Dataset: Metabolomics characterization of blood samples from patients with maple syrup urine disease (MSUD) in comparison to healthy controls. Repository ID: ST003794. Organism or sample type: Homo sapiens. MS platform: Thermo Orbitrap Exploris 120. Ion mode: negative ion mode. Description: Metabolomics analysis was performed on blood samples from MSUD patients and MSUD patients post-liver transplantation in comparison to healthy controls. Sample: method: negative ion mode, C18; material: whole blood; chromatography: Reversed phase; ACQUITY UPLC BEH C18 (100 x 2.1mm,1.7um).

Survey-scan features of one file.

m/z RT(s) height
283.110 363 6.3e5
126.880 363 5.5e5
351.217 363 4.0e5
355.195 363 2.5e6
369.174 363 1.3e6
293.176 363 9.4e5
221.851 363 5.7e5
236.105 363 4.8e5
211.133 363 4.5e5
195.821 363 3.1e5
209.960 364 9.1e5
141.867 364 7.8e5
457.310 364 3.8e6
485.237 364 1.0e6
410.298 364 9.8e5
446.275 364 8.5e5
191.854 364 7.6e5
187.133 364 6.8e5
474.300 364 6.4e5
823.617 364 5.9e5
543.195 364 5.7e5
275.135 364 4.5e5
496.282 364 4.2e5
603.151 364 4.0e5
201.925 364 3.3e5
269.131 365 2.8e6
311.132 365 1.6e6
92.006 365 1.2e6
527.222 365 1.2e6
159.878 365 8.3e5
479.292 365 7.5e5
185.865 365 4.8e5
253.217 365 4.3e5
585.181 365 4.0e5
545.193 365 4.0e5
601.154 365 3.7e5
249.149 365 3.5e5
193.086 365 3.3e5
197.816 365 3.2e5
80.916 365 2.8e6
315.254 365 8.0e5
573.180 365 7.8e5
371.189 365 7.0e5
587.177 365 4.9e5
311.223 365 4.8e5
372.148 366 3.1e5
327.127 366 2.9e5
853.508 366 3.7e5
160.833 366 3.3e5
288.769 366 3.1e5
384.718 366 2.9e5
458.650 366 2.9e5
822.565 367 1.1e6
161.875 367 4.7e5
854.503 367 4.4e5
285.207 367 3.5e5
402.689 367 3.2e5
340.736 367 3.1e5
820.562 367 2.2e6
143.864 367 4.8e5
214.880 367 3.6e5
255.233 368 2.5e6
270.798 368 1.3e6
437.322 368 5.3e5
434.304 368 5.2e5
332.236 368 4.5e5
213.149 368 3.0e5
317.212 368 3.0e5
325.148 368 1.5e6
470.281 368 3.6e5
400.691 368 3.0e5
281.248 369 1.4e6
277.144 369 1.3e6
830.591 369 1.2e6
386.164 369 1.0e6
380.220 369 8.4e5
173.842 369 6.7e5
823.566 369 4.9e5
460.319 369 4.3e5
178.833 369 4.3e5
422.237 369 3.4e5
498.262 369 2.9e6
176.836 369 1.7e6
744.554 369 1.5e6
175.839 369 7.0e5
326.759 369 6.1e5
716.523 369 5.1e5
218.965 369 3.7e5
526.293 369 2.9e5
100.933 370 3.9e6
313.238 370 8.7e5
233.154 370 5.1e5
847.581 370 3.7e5
256.192 370 3.1e5
215.165 370 1.3e6
203.844 370 9.7e5
343.227 370 8.6e5
223.885 370 5.3e5
222.829 370 4.2e5
324.762 370 3.8e5
206.839 370 3.8e5
408.221 370 3.3e5
173.081 370 3.1e5
821.565 371 1.9e6
295.228 371 1.1e6
159.859 371 1.1e6
122.893 371 9.9e5
215.868 371 7.9e5
161.849 371 5.8e5
852.504 371 5.6e5
806.582 371 5.0e5
136.877 371 4.9e5
163.846 371 4.2e5
127.869 371 3.3e5
144.066 371 3.3e5
752.536 371 3.3e5
474.261 371 3.1e5
257.819 371 2.9e5
221.154 371 1.2e6
197.797 371 1.0e6
130.991 371 9.2e5
319.227 371 7.0e5
328.756 371 4.4e5
879.523 371 3.3e5
795.550 372 2.3e6
796.545 372 2.1e6
398.265 372 1.3e6
461.278 372 1.2e6
345.243 372 7.1e5
582.236 372 6.6e5
125.872 372 5.6e5
568.267 372 4.8e5
788.500 372 3.8e5
770.570 372 3.5e5
400.179 372 1.2e6
569.272 372 8.7e5
494.252 372 7.3e5
389.200 372 3.5e5
804.575 372 3.5e6
309.174 372 1.6e6
177.844 372 9.1e5
253.217 372 8.8e5
558.236 372 8.3e5
303.233 372 7.5e5
578.302 372 7.0e5
831.594 372 6.9e5
182.988 372 6.5e5
666.059 372 5.2e5
211.830 372 4.7e5
508.220 372 4.1e5
742.538 372 4.0e5
512.298 372 3.7e5
424.247 372 3.4e5
538.314 373 2.0e6
619.288 373 1.7e6
814.516 373 7.6e5
286.185 373 5.3e5
217.865 373 5.0e5
528.307 373 4.8e5
321.814 373 4.2e5
298.247 373 4.0e5
173.925 373 3.9e5
588.330 373 3.6e5
164.897 373 3.6e5
327.233 373 3.5e5
544.267 373 3.3e5
124.890 373 3.2e5
124.983 373 3.1e5
528.285 373 3.5e6
526.293 373 2.8e6
555.272 373 1.7e6
353.200 373 8.6e5
323.168 373 5.4e5
174.886 373 4.4e5
585.255 373 4.3e5
570.281 373 4.2e5
313.791 373 3.7e5
229.180 373 3.0e5
321.243 373 2.9e5
476.277 374 2.2e6
555.304 374 8.7e5
197.818 374 6.4e5
595.288 374 4.8e5
279.233 374 4.7e5
556.298 374 3.5e5
327.163 374 2.0e6
369.127 374 1.5e6
554.301 374 9.9e5
481.256 374 9.9e5
564.330 374 8.0e5
396.146 374 5.3e5
118.926 374 4.9e5
360.221 374 4.1e5
197.821 374 3.8e5
504.309 375 1.1e6
408.252 375 9.6e5
410.237 375 4.4e5
397.226 375 3.6e5
283.191 375 3.1e5
502.293 375 1.5e6
